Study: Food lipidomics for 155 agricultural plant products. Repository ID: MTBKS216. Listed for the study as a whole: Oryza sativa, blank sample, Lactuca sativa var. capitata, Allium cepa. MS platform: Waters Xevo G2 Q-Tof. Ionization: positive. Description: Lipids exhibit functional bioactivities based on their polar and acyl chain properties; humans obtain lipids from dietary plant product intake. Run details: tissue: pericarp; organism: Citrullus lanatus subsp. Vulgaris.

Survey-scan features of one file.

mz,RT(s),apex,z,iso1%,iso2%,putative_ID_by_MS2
410.385,518,1.8e3,-,-,-,
692.623,518,1.4e3,1,22,-,
836.767,518,1.9e3,-,-,-,
876.795,519,1.5e3,-,-,-,
994.855,520,5.4e3,1,65,11,
732.665,520,1.6e3,-,-,-,
1036.891,520,1.6e3,1,86,-,
874.783,520,8.1e3,1,64,23,
916.831,521,1.4e3,1,50,-,
902.807,522,2.5e3,-,-,-,
942.836,523,2.3e3,1,46,-,
710.682,523,1.6e3,1,53,-,
900.799,523,9.4e3,1,65,-,
862.785,524,1.8e3,-,-,-,
721.741,524,7.6e3,1,59,-,
840.754,525,2.5e3,-,-,-,
706.641,525,1.6e3,-,-,-,
661.586,525,1.4e3,-,-,-,
409.383,525,6.1e3,1,35,-,
874.770,525,2.0e3,-,-,-,
723.741,525,1.4e3,-,-,-,
678.614,525,5.3e3,1,46,-,
395.366,527,4.4e3,1,28,-,
824.768,528,6.6e3,1,50,15,
673.589,528,6.0e3,1,60,-,
690.616,528,2.3e4,1,53,-,C47H80NO2+
865.790,528,1.4e3,-,-,-,
732.658,529,2.3e3,-,-,-,
964.806,530,2.5e3,-,-,-,
719.656,530,3.4e3,-,-,-,
718.644,532,6.0e3,1,47,-,
926.813,532,1.8e3,1,52,27,
850.782,532,4.3e3,-,-,-,
423.398,532,3.2e3,-,-,-,
965.814,532,1.8e3,-,-,-,
851.787,533,2.5e3,1,60,26,
169.133,533,1.6e3,-,-,-,
704.636,534,1.5e3,1,49,-,
790.737,535,4.1e3,1,53,16,
720.660,535,1.6e3,1,36,-,
692.629,537,4.1e4,1,50,14,C47H82NO2+
693.632,537,2.2e4,1,26,-,
397.382,537,7.0e3,1,34,-,
1367.229,537,3.3e3,1,83,39,
279.237,537,1.6e3,-,-,-,
675.604,538,1.3e4,1,55,14,
876.796,538,6.7e3,1,58,23,
734.672,538,2.7e3,1,57,12,
697.586,538,2.0e3,-,-,-,
902.812,539,4.2e3,1,57,-,
706.637,540,2.0e3,-,-,-,
840.756,541,1.9e3,-,-,-,
734.683,542,1.8e3,-,-,-,
545.507,543,5.1e3,1,45,9,
169.135,543,1.7e3,-,-,-,
706.646,545,2.1e3,1,47,-,
1023.897,545,1.6e3,-,-,-,
902.796,546,2.2e3,-,-,-,
1022.883,548,2.1e3,-,-,-,
660.661,548,6.9e3,1,57,-,
902.835,548,1.5e3,-,-,-,
1023.884,548,2.1e3,-,-,-,
680.629,549,1.9e3,-,-,-,
391.284,551,2.6e3,-,-,-,
170.131,551,1.7e3,-,-,-,
734.668,551,1.5e3,-,-,-,
395.366,552,2.4e3,1,38,-,
692.629,552,8.3e3,1,53,-,
395.364,552,2.7e3,1,34,-,
675.604,552,3.2e3,-,-,-,
694.636,553,1.5e3,-,-,-,
978.868,553,2.1e3,1,97,-,
395.370,554,1.9e3,-,-,-,
734.676,555,1.6e3,-,-,-,
853.794,555,1.7e3,-,-,-,
1034.872,556,2.2e3,1,52,-,
852.797,557,2.4e3,-,-,-,
1033.865,558,1.7e3,-,-,-,
992.838,558,1.0e4,-,-,-,
994.844,558,2.9e3,-,-,-,
610.645,559,2.4e3,1,42,9,
993.842,560,7.2e3,-,-,-,
878.813,560,3.3e3,1,60,-,
398.383,560,3.4e3,1,22,-,
694.645,561,3.0e4,1,53,13,C47H84NO2+
397.381,561,1.1e4,1,29,7,
677.620,561,8.5e3,1,52,21,
1371.248,561,2.2e3,-,-,-,
1371.267,563,2.4e3,1,128,51,
818.772,565,1.7e3,1,54,-,
904.831,567,2.0e3,1,75,-,
662.679,570,2.6e3,1,54,-,
830.770,570,2.7e3,1,67,21,
545.505,573,2.5e3,1,41,-,
170.129,576,1.5e3,-,-,-,
688.693,582,5.6e3,1,50,16,
1347.267,585,3.8e3,1,114,-,
682.648,586,3.9e3,-,-,-,
1330.237,586,2.9e3,1,66,55,
205.194,586,2.0e3,1,19,-,
